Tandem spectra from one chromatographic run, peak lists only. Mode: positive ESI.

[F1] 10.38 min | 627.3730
622.356:33
621.349:100
563.314:68
554.309:33
505.280:70
496.271:61
467.257:62
448.246:37
447.246:96
438.741:48
438.240:50
409.222:53
389.209:78
380.205:39
371.200:39
331.170:44
186.101:41
175.113:38

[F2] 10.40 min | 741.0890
741.089:100
709.396:1
693.395:1
693.069:2
692.730:4
692.394:4
692.058:3
677.383:1
628.695:1
490.259:1
453.241:2
439.227:1
432.222:1
431.227:1
424.229:1
389.210:1
388.200:1
117.078:1

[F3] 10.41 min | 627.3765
622.355:38
621.358:95
563.317:52
506.282:47
505.283:71
448.249:39
447.246:78
438.741:38
438.241:99
429.237:40
409.227:61
389.211:100
380.208:53
331.174:50
313.166:48
186.105:45
175.116:46
117.079:44

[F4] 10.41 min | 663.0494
663.047:100
505.282:1
491.268:1
460.253:1
447.249:2
433.229:2
431.733:2
409.225:2
390.217:1
389.211:2
380.204:1
375.200:2
373.702:1
373.199:2
351.188:3
175.115:2
115.064:1
108.074:2

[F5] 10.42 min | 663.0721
663.071:100
643.384:1
621.375:2
564.335:1
550.329:1
505.303:2
491.284:1
489.295:2
467.778:1
460.277:2
447.262:2
438.264:1
433.245:1
431.247:2
402.732:1
389.220:1
117.083:3
115.071:1

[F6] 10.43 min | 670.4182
667.368:47
540.312:49
511.298:65
482.282:61
460.268:53
453.762:72
453.262:66
447.264:65
438.258:84
424.241:100
419.233:86
409.238:69
395.223:73
389.224:63
380.220:69
366.206:66
351.202:50
337.182:62

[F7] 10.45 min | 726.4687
726.470:100
679.439:1
678.444:1
678.109:2
677.772:4
677.435:2
482.796:1
468.284:1
463.276:1
447.277:1
446.278:1
439.260:1
438.267:1
431.267:1
410.245:1
402.246:1
389.239:1
313.186:1

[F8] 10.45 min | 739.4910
737.482:61
736.470:58
736.130:80
735.798:100
725.435:49
692.447:52
692.112:57
679.444:56
621.399:48
548.336:51
519.318:48
505.319:47
461.278:70
438.270:52
435.248:55
432.257:51
389.238:90
117.088:57

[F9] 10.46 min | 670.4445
668.417:58
667.918:100
667.668:63
667.388:45
648.423:43
648.091:46
496.310:69
453.279:54
447.278:61
433.273:42
431.259:49
424.256:72
409.252:68
395.239:53
366.219:57
361.206:45
344.205:43
117.087:77

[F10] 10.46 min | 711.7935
711.793:100
709.109:2
708.788:2
692.776:3
692.442:3
678.674:2
663.754:4
663.435:6
663.098:6
662.760:5
504.816:3
460.289:2
447.283:2
433.266:2
389.239:2
157.117:3
117.090:2
115.072:2

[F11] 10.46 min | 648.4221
648.422:100
645.654:3
629.077:3
628.742:3
621.398:2
563.358:3
554.357:2
505.323:4
467.295:2
447.279:2
438.782:2
409.259:2
389.237:4
380.235:2
313.188:2
117.084:2
108.082:2
87.042:2

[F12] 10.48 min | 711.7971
711.799:100
709.458:1
678.927:1
665.420:1
663.769:3
663.435:3
663.100:4
662.767:2
563.358:2
505.321:2
475.289:1
448.286:1
447.283:1
433.273:1
417.256:1
409.760:1
313.193:1
157.117:2

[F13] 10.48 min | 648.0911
648.091:100
645.904:1
645.650:1
645.413:1
628.742:1
621.396:3
563.360:2
505.323:2
496.318:2
467.799:2
467.293:2
447.283:3
438.276:3
409.256:2
390.245:2
389.241:2
331.196:1
175.130:2

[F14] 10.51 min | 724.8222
722.137:65
721.799:71
721.468:62
721.131:100
681.433:51
679.447:61
623.386:51
621.406:55
526.830:91
505.323:51
468.289:70
447.283:73
439.267:94
410.248:92
409.254:91
389.243:57
233.167:59
117.090:62

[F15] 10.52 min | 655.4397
554.358:60
524.331:57
518.331:68
496.318:58
489.314:73
467.798:80
467.297:69
460.291:100
447.282:74
438.275:94
431.271:89
409.754:61
409.258:90
402.249:67
389.240:76
342.210:78
215.138:65
117.089:82

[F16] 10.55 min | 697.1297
697.130:100
677.448:1
648.763:2
648.436:2
648.098:2
505.329:1
496.326:1
482.306:1
467.804:1
453.287:1
447.285:1
424.268:2
419.255:1
409.263:1
389.246:1
351.216:1
175.130:1
117.090:1

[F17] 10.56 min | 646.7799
621.410:68
563.371:54
525.340:31
505.329:76
496.824:46
496.321:59
467.804:31
467.303:47
447.288:100
438.782:41
438.281:72
409.761:36
409.260:77
389.246:90
380.238:41
371.236:30
351.219:29
313.192:38

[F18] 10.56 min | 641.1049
525.341:41
505.326:51
496.320:39
467.804:58
467.300:94
447.284:100
438.780:57
438.284:66
409.766:36
409.261:72
389.246:98
380.740:63
380.240:80
371.232:39
351.218:44
313.193:37
186.121:54
175.130:36

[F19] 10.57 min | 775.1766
775.178:100
735.743:2
727.476:3
727.152:3
726.817:7
726.473:6
726.142:5
721.454:2
697.463:2
697.138:2
696.788:3
648.083:2
512.318:2
511.326:2
454.775:2
454.273:2
417.252:2
389.248:2

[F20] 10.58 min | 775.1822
775.184:100
727.487:1
727.150:2
726.815:2
726.481:4
726.148:2
711.811:2
679.445:1
665.451:2
657.914:1
496.330:2
482.305:1
447.287:2
446.281:2
431.273:2
333.185:1
151.082:1
89.060:1

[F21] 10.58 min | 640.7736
563.372:34
525.347:34
505.333:35
496.827:38
496.327:38
467.303:73
447.288:40
438.786:45
438.282:100
409.763:41
409.265:60
389.247:90
380.240:60
371.238:29
351.223:39
313.193:45
175.132:31
117.090:31

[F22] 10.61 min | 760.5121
760.513:100
713.151:2
712.491:2
712.146:4
711.815:7
711.477:3
696.805:3
648.440:2
648.097:1
496.327:1
447.294:2
432.265:2
431.273:1
429.282:2
417.264:1
410.256:2
330.199:1
117.091:1

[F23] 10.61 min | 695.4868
693.709:29
693.454:44
693.205:34
651.430:25
648.773:32
648.440:100
648.106:96
621.421:27
563.375:24
505.336:33
496.327:23
482.311:24
453.292:23
447.292:46
438.284:29
424.268:26
409.263:26
361.216:26

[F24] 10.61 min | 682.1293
682.129:100
679.460:3
679.198:2
678.949:2
678.682:2
678.453:2
665.447:2
645.674:2
563.372:2
525.348:2
491.321:2
489.320:1
460.297:2
447.289:3
433.279:2
380.242:2
375.231:2
117.092:2

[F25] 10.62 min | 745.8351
745.836:100
742.845:2
726.826:2
726.159:2
715.245:2
698.472:3
698.136:4
697.804:7
697.474:11
697.140:14
696.807:8
482.311:3
477.298:2
453.791:2
438.290:2
424.270:3
131.068:2
117.093:2

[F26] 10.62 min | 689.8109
648.436:100
648.102:68
569.367:52
540.351:56
511.834:56
511.330:57
496.325:54
482.311:62
467.306:66
453.294:70
438.789:59
424.272:58
419.259:80
409.265:52
380.245:50
337.209:50
186.123:50
117.090:92

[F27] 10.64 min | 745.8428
745.843:100
739.499:1
704.457:1
698.146:2
697.812:3
697.477:7
697.140:6
696.812:6
682.142:2
648.098:2
533.853:2
477.307:1
467.302:1
438.292:1
410.260:1
395.251:1
359.721:2
147.104:2

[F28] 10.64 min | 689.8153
668.119:61
648.447:99
648.110:100
540.353:59
511.340:66
477.304:59
467.316:67
460.304:48
453.797:57
453.294:97
447.294:47
438.292:75
424.774:48
424.276:69
409.267:52
395.251:66
389.253:54
375.237:50

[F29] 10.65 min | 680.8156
678.954:39
678.456:57
677.793:45
665.444:64
621.421:45
563.381:51
518.344:57
505.336:53
489.823:40
460.304:80
447.293:65
433.278:100
431.284:80
409.265:51
402.264:53
380.249:38
375.241:55
117.092:42

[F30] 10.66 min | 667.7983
667.799:100
649.110:3
648.788:3
648.450:5
648.117:12
621.421:3
525.360:2
505.340:5
467.313:3
447.296:3
409.275:3
389.256:5
380.748:3
380.247:3
351.234:3
313.200:3
117.093:2
108.087:3

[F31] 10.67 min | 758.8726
755.851:46
755.512:100
755.173:63
712.162:99
711.821:87
682.477:62
679.465:62
577.381:48
519.337:44
505.341:72
490.314:45
458.312:47
403.251:57
380.251:44
186.125:47
175.133:62
115.075:51
99.082:53

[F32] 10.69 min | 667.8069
667.807:100
648.788:1
648.458:1
621.436:1
563.394:1
554.382:1
505.347:2
496.345:1
467.320:2
447.304:2
438.301:2
409.276:2
389.262:2
351.231:1
186.126:1
175.136:1
157.127:1
117.094:1

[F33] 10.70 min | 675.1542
605.426:50
563.391:42
547.382:50
518.361:64
505.347:44
496.343:84
489.330:53
460.307:85
447.305:60
438.299:57
433.286:60
409.781:59
409.275:77
402.271:100
389.262:83
380.257:66
373.247:43
117.095:59

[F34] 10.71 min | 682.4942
682.495:100
680.491:1
679.489:1
665.470:1
621.448:1
563.401:1
505.357:1
491.341:1
489.342:1
467.327:1
460.323:1
438.305:1
433.295:1
431.299:1
409.285:1
389.267:1
380.260:1
375.249:1

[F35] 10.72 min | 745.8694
745.870:100
739.514:1
737.527:1
696.836:1
613.931:1
555.387:1
554.399:1
505.351:1
497.343:2
496.846:1
467.327:1
447.306:1
439.295:2
410.278:1
380.764:1
380.258:1
333.202:1
99.086:1

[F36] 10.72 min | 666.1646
662.811:49
621.445:95
563.401:64
525.372:47
505.356:81
468.336:44
467.327:69
448.317:43
447.312:74
438.307:64
409.784:66
409.284:100
389.266:73
380.260:54
331.218:42
313.211:65
175.141:37
117.096:51

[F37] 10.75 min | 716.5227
716.523:100
697.505:2
696.845:2
668.816:2
668.493:4
668.154:7
667.822:6
667.491:5
540.385:2
511.364:3
496.358:1
482.339:1
453.315:1
438.304:2
424.803:1
395.267:1
380.265:1
186.133:1

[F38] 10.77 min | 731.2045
731.205:100
683.170:2
682.826:2
682.498:2
682.171:1
667.827:1
621.450:1
563.407:1
505.364:1
475.331:1
463.318:1
447.320:1
446.311:2
409.290:1
389.269:1
388.266:1
380.268:1
375.249:1

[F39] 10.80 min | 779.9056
779.905:100
734.519:3
732.201:5
731.870:8
731.541:14
731.207:19
730.868:10
717.191:3
716.523:3
668.834:4
668.488:3
668.160:6
667.825:9
667.495:4
627.441:3
511.362:3
482.341:4
342.245:3

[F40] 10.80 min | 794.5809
794.583:100
769.558:3
746.537:3
746.197:4
745.878:4
745.540:3
730.864:4
716.522:3
716.196:3
668.172:3
667.827:4
667.495:4
611.441:3
483.329:4
454.307:3
409.286:3
273.195:3
157.137:3

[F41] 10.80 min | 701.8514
701.852:100
683.178:3
682.836:3
682.504:8
682.165:7
671.486:3
666.479:2
621.456:4
547.397:3
448.332:2
447.315:2
433.304:2
387.260:2
373.258:3
351.247:2
226.964:3
117.096:4
115.081:2

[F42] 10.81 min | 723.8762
722.189:22
721.856:28
702.520:23
701.516:35
682.177:24
668.495:37
668.163:71
667.829:85
667.572:24
667.494:100
482.337:22
463.312:22
446.815:26
417.288:24
389.271:22
388.261:24
117.098:33
115.081:26

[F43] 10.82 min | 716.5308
716.531:100
679.500:1
668.493:1
668.161:4
667.826:2
667.491:1
511.359:1
505.364:1
496.358:1
482.843:1
482.340:1
467.333:1
447.317:1
438.818:1
424.801:1
395.272:1
389.273:1
380.268:1

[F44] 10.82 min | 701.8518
701.851:100
682.837:2
682.504:4
682.168:3
621.455:2
549.395:2
547.910:2
547.405:2
518.878:2
460.337:2
433.304:3
431.800:2
431.301:2
409.297:2
389.276:2
371.267:3
313.215:2
117.098:3

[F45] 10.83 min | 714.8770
668.831:18
668.491:28
668.162:53
667.827:99
667.492:100
621.458:29
540.383:17
482.342:19
467.334:18
453.317:30
447.316:23
438.815:17
438.315:26
424.295:29
419.284:18
409.290:21
361.237:17
117.098:21

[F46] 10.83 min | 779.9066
779.908:100
732.235:2
731.539:8
731.207:7
730.870:8
716.190:2
667.836:2
667.485:6
511.370:2
490.340:2
489.858:2
475.335:2
432.297:2
409.292:2
403.269:2
373.259:3
352.234:2
351.251:2

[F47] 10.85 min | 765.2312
765.230:100
745.871:2
717.535:2
717.202:6
716.862:10
716.531:10
716.198:9
695.491:3
667.833:3
667.483:2
642.461:2
584.913:2
533.879:2
526.381:2
475.831:2
463.318:2
388.265:2
158.973:2

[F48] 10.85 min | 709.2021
707.505:77
668.156:57
667.827:78
667.498:100
651.469:41
511.367:46
483.341:38
460.329:39
453.324:40
431.307:38
424.297:40
395.276:57
389.273:43
361.241:42
351.243:36
233.191:34
117.097:46
99.087:37

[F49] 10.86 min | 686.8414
686.843:100
683.504:5
683.173:9
682.828:4
670.969:4
670.487:5
668.505:8
668.161:15
667.828:20
667.495:32
621.455:5
505.360:4
438.816:4
438.314:5
389.269:5
351.748:5
313.218:4
233.185:4

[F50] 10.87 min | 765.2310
765.231:100
753.541:2
730.014:1
717.857:2
717.531:2
717.200:4
716.864:9
716.529:9
716.195:7
701.524:2
584.429:1
496.361:2
475.339:2
468.327:2
447.324:1
424.298:3
380.266:1
186.134:2

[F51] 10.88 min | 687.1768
687.177:100
685.498:3
679.496:3
668.497:2
668.173:4
667.827:10
667.491:11
633.122:2
583.427:2
505.357:3
496.357:2
467.335:4
447.317:4
409.287:4
389.276:3
351.241:3
186.133:3
117.097:3

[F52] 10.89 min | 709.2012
707.512:54
707.181:34
687.844:38
687.506:46
687.179:100
686.843:64
686.161:23
668.158:37
667.828:46
667.493:56
627.448:20
540.387:28
453.816:24
424.303:38
409.298:40
395.275:33
337.226:24
117.098:25

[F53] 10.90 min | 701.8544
701.854:100
621.455:1
547.391:1
518.372:1
505.365:1
496.863:1
467.837:1
467.336:1
460.326:1
448.317:1
447.319:1
433.303:1
431.299:1
409.288:1
402.281:1
389.276:1
373.260:1
117.099:1

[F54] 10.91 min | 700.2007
697.501:54
696.999:52
696.748:51
679.500:49
505.366:84
496.358:52
489.350:75
467.331:68
460.327:66
438.311:100
433.301:80
431.304:56
409.287:70
402.285:76
389.275:73
375.262:54
373.257:57
175.144:50

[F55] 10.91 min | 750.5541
750.556:100
737.543:2
707.504:2
702.859:2
702.516:5
702.191:10
701.851:11
701.515:10
563.412:2
562.413:2
505.364:2
496.359:2
475.335:2
447.319:2
438.314:2
424.295:2
405.264:2
388.265:2

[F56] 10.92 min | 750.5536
750.554:100
702.856:2
702.519:3
702.187:7
701.850:9
701.517:5
621.457:2
562.390:1
547.399:1
505.356:1
482.339:2
475.839:2
475.335:1
467.333:2
446.820:1
417.290:2
409.288:1
388.267:1

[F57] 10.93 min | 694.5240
692.497:36
692.157:41
554.404:45
525.382:34
518.373:49
505.361:33
496.361:34
489.355:61
467.835:36
467.343:42
460.329:100
438.314:44
431.308:40
409.291:42
402.279:42
380.265:39
375.253:49
175.142:34

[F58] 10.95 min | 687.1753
687.175:100
685.489:2
679.501:1
621.459:1
563.407:1
525.382:2
505.365:1
496.359:1
467.333:2
447.320:2
438.811:1
438.311:2
409.789:1
409.288:2
389.273:2
380.769:1
380.266:1
313.215:1

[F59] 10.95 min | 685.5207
679.503:93
621.452:62
563.409:82
554.403:62
525.380:65
505.362:59
496.858:49
496.355:64
467.834:53
467.331:84
447.319:67
438.814:70
438.314:100
409.290:98
389.272:84
380.769:56
380.267:76
351.244:46

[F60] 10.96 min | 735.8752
735.876:100
716.855:3
716.537:4
716.185:2
688.177:3
687.842:5
687.510:18
687.172:20
686.837:7
621.455:2
569.404:3
447.314:2
438.315:5
424.295:2
395.264:3
337.230:2
186.131:2
117.097:2

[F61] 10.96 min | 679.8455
583.425:37
554.405:47
525.883:47
525.383:32
505.362:51
496.858:35
496.355:57
467.840:35
467.336:77
447.317:74
438.311:91
409.789:54
409.287:100
400.286:33
389.274:67
380.266:49
371.265:33
351.246:50

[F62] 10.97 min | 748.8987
745.874:17
745.528:16
737.541:14
702.848:16
702.520:25
702.180:60
701.850:75
701.517:100
505.357:16
504.858:12
467.334:14
446.814:13
438.307:18
417.287:24
402.276:21
380.269:13
351.244:13
165.111:13

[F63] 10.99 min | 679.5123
525.885:40
525.378:61
496.859:49
496.358:58
467.839:38
467.335:100
447.319:71
438.817:58
438.308:96
410.292:34
409.788:100
409.292:69
389.273:94
380.269:57
351.240:42
313.214:37
233.188:34
117.098:46

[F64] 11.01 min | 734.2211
731.872:10
688.174:18
687.840:35
687.507:79
687.172:100
686.840:80
621.454:9
496.356:10
482.342:11
460.316:9
453.311:12
447.318:10
438.819:9
424.799:11
424.290:14
380.264:9
361.239:11
186.133:9

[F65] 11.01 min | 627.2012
627.196:100
624.406:18
624.201:13
621.439:16
576.407:12
563.394:20
547.390:12
525.375:18
524.367:12
483.824:12
483.321:12
476.827:12
447.307:15
439.815:12
364.250:12
313.217:14
271.162:12
159.098:17

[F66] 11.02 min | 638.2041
638.211:100
607.290:16
591.903:14
562.371:14
453.343:13
411.853:13
391.223:14
389.106:15
380.775:13
343.234:19
313.219:18
255.079:14
176.799:13
164.806:16
163.004:37
144.994:14
130.103:13
83.091:13

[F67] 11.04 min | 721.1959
721.194:100
719.141:3
718.765:3
707.747:4
702.180:4
701.846:12
701.512:7
701.249:3
679.489:3
621.455:3
547.398:3
525.373:3
409.295:3
402.274:3
389.269:3
380.266:4
342.229:3
299.199:2

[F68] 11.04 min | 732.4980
688.172:12
687.836:28
687.502:50
687.169:100
686.832:92
679.494:11
569.402:9
540.881:9
505.362:8
483.337:11
482.341:11
453.315:14
438.308:17
424.794:9
395.272:18
351.242:11
313.214:9
117.097:13

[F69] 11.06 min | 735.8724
735.873:100
733.770:1
733.269:1
688.170:1
687.841:2
687.504:4
687.174:4
686.834:2
679.491:1
621.449:1
540.392:1
496.354:1
482.335:1
453.320:1
419.284:1
409.285:1
395.270:1
389.267:1

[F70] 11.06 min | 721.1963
721.196:100
719.274:3
719.023:3
702.841:2
702.186:3
701.843:5
701.512:2
621.445:2
518.375:2
505.364:2
496.348:3
489.857:2
489.347:2
438.309:2
409.287:2
371.264:2
351.239:2
108.091:2

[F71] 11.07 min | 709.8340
708.252:5
707.851:5
707.755:8
707.523:10
707.186:18
706.849:27
706.523:14
706.189:24
688.178:10
687.839:38
687.507:74
687.339:6
687.172:100
687.104:6
686.836:90
675.237:6
674.719:6
431.312:5

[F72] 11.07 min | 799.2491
799.247:100
750.879:10
750.544:8
750.219:9
750.167:3
735.872:4
730.124:3
722.185:3
720.857:4
687.840:5
687.501:5
687.169:7
686.836:7
577.899:4
555.906:4
551.368:3
381.263:3
117.095:5

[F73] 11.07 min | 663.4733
663.477:100
661.476:8
650.462:8
596.413:7
579.398:9
548.888:9
525.365:10
475.826:11
447.326:9
439.301:10
374.258:8
371.256:7
325.887:7
314.222:10
233.190:10
177.118:12
158.973:11
108.093:7

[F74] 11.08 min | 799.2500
799.250:100
751.881:3
751.216:5
750.889:8
750.547:7
750.215:8
735.887:4
735.543:4
687.499:6
687.164:7
686.832:5
607.432:3
490.336:4
460.326:3
438.817:3
410.278:4
409.285:5
117.098:5

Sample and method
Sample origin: Mus musculus
MS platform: maXis
Study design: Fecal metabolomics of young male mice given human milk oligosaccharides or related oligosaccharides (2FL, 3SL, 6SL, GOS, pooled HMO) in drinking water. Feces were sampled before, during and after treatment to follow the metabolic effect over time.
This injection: treatment: 2FL in drinking water; treatment stage: Treatment; method: C18 reverse phase, positive ESI LC-MS/MS; material: feces; time: day of treatment: d1
Repository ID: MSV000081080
